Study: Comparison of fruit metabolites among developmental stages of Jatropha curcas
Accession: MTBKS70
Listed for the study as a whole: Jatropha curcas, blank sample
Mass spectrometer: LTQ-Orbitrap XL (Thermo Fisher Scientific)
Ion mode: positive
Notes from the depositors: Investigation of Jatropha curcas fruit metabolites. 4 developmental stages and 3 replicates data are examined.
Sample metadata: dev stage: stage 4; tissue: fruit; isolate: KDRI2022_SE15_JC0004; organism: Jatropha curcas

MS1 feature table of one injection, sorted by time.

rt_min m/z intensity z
12.28 350.090 1.2e5 1
12.31 649.218 1.0e5 -
12.31 512.161 8.5e4 -
12.31 666.245 5.5e4 -
12.34 342.139 1.8e5 1
12.34 307.102 1.6e5 1
12.34 228.008 8.5e4 -
12.34 306.100 5.2e4 -
12.37 235.081 1.4e5 -
12.37 251.112 1.3e5 -
12.37 269.101 1.2e5 -
12.37 136.062 5.9e4 -
12.37 275.071 5.4e4 -
12.37 289.068 5.2e4 -
12.37 383.696 4.6e4 -
12.40 298.186 2.9e5 -
12.40 296.170 2.8e5 1
12.40 390.212 2.7e5 -
12.40 388.197 2.0e5 -
12.40 275.110 1.9e5 -
12.40 291.084 1.6e5 -
12.40 277.086 1.4e5 -
12.40 505.249 1.3e5 -
12.40 323.092 1.2e5 -
12.40 166.555 9.3e4 -
12.40 174.541 6.3e4 -
12.40 136.061 5.2e4 -
12.40 158.566 4.5e4 -
12.40 217.107 4.4e4 -
12.43 163.060 4.0e5 -
12.43 237.087 1.4e5 -
12.43 369.116 5.1e4 -
12.47 139.050 1.4e5 -
12.47 199.181 8.0e4 -
12.47 441.160 5.1e4 -
12.47 504.228 5.0e4 -
12.50 249.063 5.2e4 -
12.50 121.520 4.5e4 -
12.53 254.102 2.6e5 2
12.53 131.070 7.2e4 -
12.53 237.019 4.4e4 -
12.57 163.060 4.1e5 1
12.57 476.197 3.8e5 1
12.57 233.024 2.2e5 1
12.57 191.103 1.6e5 -
12.57 328.160 1.6e5 1
12.57 149.081 1.5e5 -
12.57 438.210 1.5e5 -
12.57 481.153 9.2e4 -
12.57 497.127 7.9e4 -
12.57 294.019 7.2e4 -
12.57 349.071 6.1e4 -
12.57 219.608 6.1e4 -
12.57 103.039 5.5e4 -
12.57 249.144 5.0e4 -
12.57 483.129 5.0e4 -
12.57 529.134 4.9e4 -
12.57 335.092 4.7e4 -
12.57 279.048 4.5e4 -
12.57 259.075 4.5e4 -
12.60 206.045 3.1e5 -
12.60 127.039 2.6e5 -
12.60 203.139 2.1e5 -
12.60 186.076 1.8e5 1
12.60 180.052 1.1e5 -
12.60 394.171 1.0e5 1
12.60 180.087 8.5e4 -
12.60 507.197 7.9e4 1
12.60 261.145 6.9e4 -
12.60 162.055 6.2e4 -
12.60 415.100 4.9e4 -
12.63 204.087 1.4e5 -
12.63 171.029 1.4e5 -
12.63 334.095 5.9e4 -
12.67 446.152 2.2e5 -
12.70 291.084 2.2e5 -
12.70 275.110 2.1e5 -
12.70 505.249 2.1e5 -
12.70 152.057 1.5e5 -
12.70 323.092 1.4e5 -
12.70 166.555 7.8e4 -
12.70 439.139 5.8e4 -
12.70 217.107 4.8e4 -
12.70 312.078 4.7e4 -
12.70 602.229 4.5e4 -
12.70 607.184 4.5e4 -
12.73 682.183 3.8e5 1
12.73 403.045 3.4e5 1
12.73 371.037 2.7e5 1
12.73 355.064 2.5e5 1
12.73 171.029 2.4e5 -
12.73 415.181 2.0e5 -
12.73 189.123 2.0e5 -
12.73 378.139 1.9e5 -
12.73 585.203 1.8e5 1
12.73 357.040 1.4e5 1
12.73 527.061 1.4e5 -
12.73 206.531 1.3e5 -
12.73 214.517 1.2e5 2
12.73 449.069 1.1e5 -
12.73 976.452 9.4e4 2
12.73 687.138 9.3e4 1
12.73 219.008 8.7e4 -
12.73 325.113 7.1e4 -
12.73 198.542 6.5e4 -
12.73 665.156 6.3e4 -
12.73 335.055 6.2e4 -
12.73 447.108 6.1e4 -
12.73 352.055 6.1e4 -
12.73 703.112 5.9e4 -
12.73 519.093 5.7e4 -
12.73 215.537 5.7e4 -
12.73 315.071 4.7e4 -
12.73 444.171 4.5e4 -
12.77 258.145 2.1e5 -
12.77 431.059 6.7e4 -
12.77 276.637 5.7e4 -
12.80 200.128 2.6e5 1
12.84 286.092 4.4e5 1
12.84 267.107 2.3e5 -
12.84 291.065 1.6e5 -
12.84 105.055 1.6e5 -
12.84 416.870 1.4e5 3
12.84 312.165 1.2e5 -
12.84 305.063 1.1e5 -
12.84 289.089 9.8e4 -
12.84 337.071 7.3e4 -
12.84 173.544 5.6e4 -
12.84 469.354 5.2e4 -
12.87 177.034 3.5e5 1
12.87 298.150 1.5e5 -
12.87 263.112 1.3e5 -
12.87 431.711 8.5e4 -
12.87 326.181 4.9e4 -
12.90 277.086 1.9e5 -
12.90 261.144 1.6e5 -
12.90 611.287 1.3e5 -
12.90 563.330 4.7e4 -
12.93 166.554 7.8e4 -
12.93 232.022 5.6e4 -
12.93 174.541 5.6e4 -
12.93 480.171 5.1e4 -
12.93 422.111 4.5e4 -
12.96 188.092 2.6e5 1
12.96 259.075 9.7e4 -
12.96 378.176 7.3e4 -
13.00 203.139 2.4e5 -
13.00 371.145 2.3e5 1
13.00 221.092 1.1e5 -
13.00 239.139 7.4e4 -
13.00 297.242 5.2e4 -
13.03 250.051 1.6e5 -
13.03 196.154 1.1e5 -
13.03 509.199 8.9e4 1
13.03 227.035 8.2e4 -
13.03 181.011 6.8e4 -
13.03 481.106 6.7e4 -
13.03 282.155 5.1e4 -
13.03 274.148 4.7e4 -
13.03 268.061 4.6e4 -
13.06 234.097 6.5e4 -
13.06 151.097 6.5e4 -
13.06 325.139 5.3e4 -
13.09 189.123 3.0e5 -
13.09 311.127 1.4e5 -
13.09 262.165 6.7e4 -
13.09 342.176 5.7e4 -
13.12 204.027 3.0e5 -
13.12 297.118 2.4e5 1
13.12 135.065 1.9e5 -
13.12 328.160 1.3e5 1
13.12 149.081 1.2e5 -
13.12 205.113 1.1e5 -
13.12 290.171 9.5e4 -
13.12 367.082 9.0e4 -
13.12 209.024 7.5e4 -
13.12 512.161 6.4e4 -
13.12 335.074 5.8e4 -
13.12 319.100 5.7e4 -
13.12 263.089 5.3e4 -
13.12 335.092 5.2e4 -
13.12 348.129 4.7e4 -
13.12 188.549 4.5e4 -
13.15 185.045 4.3e4 -
13.19 326.181 4.4e5 1
13.19 190.050 1.9e5 -
13.19 385.170 1.8e5 1
13.19 319.079 1.6e5 1
13.19 394.171 1.3e5 -
13.19 351.087 1.1e5 -
13.19 305.081 8.4e4 -
13.19 180.552 7.9e4 -
13.19 119.070 6.3e4 -
13.19 279.107 5.6e4 -
13.19 261.097 4.4e4 -
13.22 352.103 4.9e5 1
13.22 206.102 1.6e5 -
13.22 303.105 1.4e5 -
13.22 315.071 1.3e5 -
13.22 190.144 1.2e5 -
13.22 365.146 7.8e4 -
13.22 416.141 6.2e4 -
13.22 101.060 5.7e4 -
13.22 166.121 5.4e4 -
13.22 215.066 4.8e4 -
13.25 159.077 2.0e5 -
13.25 333.082 1.3e5 -
13.25 146.081 1.2e5 -
13.25 144.057 1.1e5 -
13.25 181.073 7.5e4 -
13.25 235.175 6.5e4 -
13.25 258.097 4.7e4 -
13.28 350.108 1.0e5 1
13.31 159.113 2.2e5 -
13.31 415.198 5.2e4 2
13.35 527.048 1.7e5 -
13.35 1068.326 6.3e4 1
13.35 564.268 4.7e4 -
13.38 176.032 2.1e5 -
13.38 161.081 1.2e5 -
13.38 430.065 9.1e4 1
13.38 143.070 6.3e4 -
13.38 462.896 5.9e4 -
13.38 557.980 5.6e4 -
13.38 322.129 4.9e4 -
13.38 346.197 4.8e4 -
13.38 575.991 4.6e4 -
13.41 171.149 4.2e5 1
13.41 219.134 8.8e4 -
13.41 235.174 7.1e4 -
13.41 174.076 6.9e4 -
13.41 492.995 6.7e4 -
13.41 219.086 5.2e4 -
13.41 312.129 5.0e4 -
13.44 510.022 2.5e5 1
13.44 181.086 4.6e4 -
13.44 264.144 4.2e4 -
13.47 263.112 1.2e5 -
13.47 472.202 5.1e4 -
13.50 184.060 9.8e4 -
13.53 206.048 4.4e5 1
13.53 430.192 5.6e4 -
13.60 151.075 1.8e5 -
13.60 541.615 5.1e4 -
13.63 168.102 3.5e5 -
13.63 300.108 1.2e5 -
13.63 440.077 9.8e4 -
13.63 394.071 9.2e4 -
13.63 392.095 6.5e4 -
13.63 213.076 6.4e4 -
13.63 253.118 5.9e4 -
13.63 387.140 5.7e4 -
13.63 408.069 5.1e4 -
13.63 138.055 4.4e4 -
13.66 158.081 9.0e4 -
13.66 352.695 8.2e4 -
13.66 320.134 7.7e4 -
13.66 215.139 5.4e4 -
13.70 510.182 6.8e4 -
13.70 553.261 4.9e4 -
13.73 166.123 3.8e5 1
13.73 298.114 2.6e5 -
13.73 312.129 1.5e5 -
13.73 243.650 5.7e4 -
13.73 520.261 4.9e4 -
13.73 267.144 4.8e4 -
13.76 286.128 4.5e5 1
13.76 286.092 4.1e5 -
13.76 217.155 1.7e5 -
13.76 144.066 1.1e5 -
13.76 106.065 6.3e4 -
13.76 393.139 5.5e4 -
13.79 382.171 4.5e5 -
13.79 315.071 1.3e5 1
13.79 447.208 1.1e5 -
13.79 184.133 7.9e4 -
13.79 304.139 7.0e4 -
13.83 259.129 7.6e4 -
13.83 333.082 6.8e4 -
13.86 512.161 5.2e4 -
13.89 127.039 1.5e5 1
13.89 336.165 5.9e4 -
13.89 288.192 5.0e4 -
13.89 472.203 4.3e4 -
13.92 173.076 3.2e5 2
13.92 150.073 1.2e5 -
13.92 433.229 7.5e4 -
13.92 345.144 7.3e4 -
13.92 308.134 5.3e4 -
13.92 298.150 4.3e4 -
13.92 549.266 4.3e4 -
13.95 369.139 9.6e4 -
13.95 427.229 7.3e4 1
13.95 235.175 7.1e4 -
13.95 383.174 6.8e4 -
13.95 275.076 6.4e4 -
13.95 229.071 4.6e4 -
13.98 220.118 1.6e5 -
13.98 150.055 8.7e4 -
13.98 267.134 8.2e4 -
13.98 452.176 7.0e4 -
14.04 145.086 2.2e5 -
14.04 547.238 1.4e5 3
14.04 342.176 1.0e5 -
14.04 349.107 6.9e4 -
14.08 163.097 3.8e5 -
14.08 325.149 2.6e5 1
14.08 297.108 1.0e5 1
14.08 370.207 7.7e4 -
14.08 493.156 6.2e4 -
14.08 347.131 5.0e4 -
14.08 127.075 4.6e4 -
14.14 315.029 3.3e5 1
14.14 361.035 3.2e5 1
14.14 267.048 2.0e5 1
14.14 513.082 1.7e5 1
14.14 183.037 1.5e5 -
14.14 199.060 1.4e5 -
14.14 283.022 1.3e5 -
14.14 240.134 1.2e5 -
14.14 216.160 1.1e5 -
14.14 757.141 9.6e4 -
14.14 162.523 9.5e4 -
14.14 443.176 9.0e4 -
14.14 559.088 7.7e4 -
14.14 472.166 6.8e4 -
14.14 281.113 6.3e4 -
14.14 375.087 6.0e4 -
14.14 361.053 5.9e4 -
14.14 171.529 5.8e4 -
14.14 234.097 5.4e4 -
14.14 111.044 5.3e4 -
14.14 629.951 5.1e4 3
14.17 476.176 3.1e5 -
14.17 157.050 1.2e5 -
14.17 264.039 8.6e4 -
14.17 168.066 7.2e4 -
14.17 290.123 6.4e4 -
14.17 121.028 5.4e4 -
14.17 606.167 5.1e4 -
14.17 460.203 5.0e4 -
14.17 383.174 4.8e4 -
14.17 305.123 4.5e4 -
14.17 190.107 4.4e4 -
14.20 166.086 3.2e5 1
14.20 206.102 8.1e4 -
14.24 166.144 4.7e5 -
14.24 103.075 1.6e5 -
14.24 138.113 1.3e5 -
14.24 446.129 5.2e4 -
14.27 320.134 1.7e5 -
14.27 246.097 1.3e5 -
14.27 143.068 6.8e4 -
14.27 289.071 4.6e4 -
14.30 173.076 8.7e4 -
14.30 141.055 7.3e4 -
14.30 430.192 6.9e4 -
14.30 182.081 5.9e4 -
14.30 345.144 5.2e4 -
14.30 355.102 5.0e4 -
14.30 327.065 4.9e4 -
14.30 325.089 4.8e4 -
14.30 267.086 4.7e4 -
14.33 181.073 4.1e5 2
14.33 282.019 1.6e5 -
14.33 317.182 1.3e5 -
14.33 361.139 1.2e5 -
14.33 413.165 1.1e5 1
14.33 158.071 1.0e5 -
14.33 308.171 6.1e4 -
14.33 315.123 5.4e4 -
14.36 186.076 6.5e4 -
14.36 452.166 5.6e4 -
14.40 391.219 7.3e4 -
14.43 168.102 1.4e5 -
14.43 563.934 6.5e4 -
14.43 465.103 5.9e4 -
14.43 159.065 5.0e4 -
14.43 297.108 4.8e4 -
14.43 151.075 4.3e4 -
14.46 365.155 9.9e4 -
14.46 478.023 9.0e4 -
14.46 330.118 6.2e4 -
14.46 492.012 4.9e4 -
14.49 430.065 4.7e5 1
14.49 413.038 2.9e5 -
14.49 333.082 1.0e5 -
14.49 202.107 9.4e4 -
14.49 483.002 8.8e4 -
14.49 163.097 7.4e4 -
14.49 180.087 6.7e4 -
14.49 260.160 6.4e4 -
14.49 325.149 5.6e4 -
14.49 497.054 5.3e4 -
14.49 474.183 5.2e4 -
14.49 1016.431 4.8e4 2
14.49 342.176 4.3e4 -
14.52 215.103 1.1e5 -
14.52 289.092 6.4e4 -
14.52 339.107 4.6e4 -
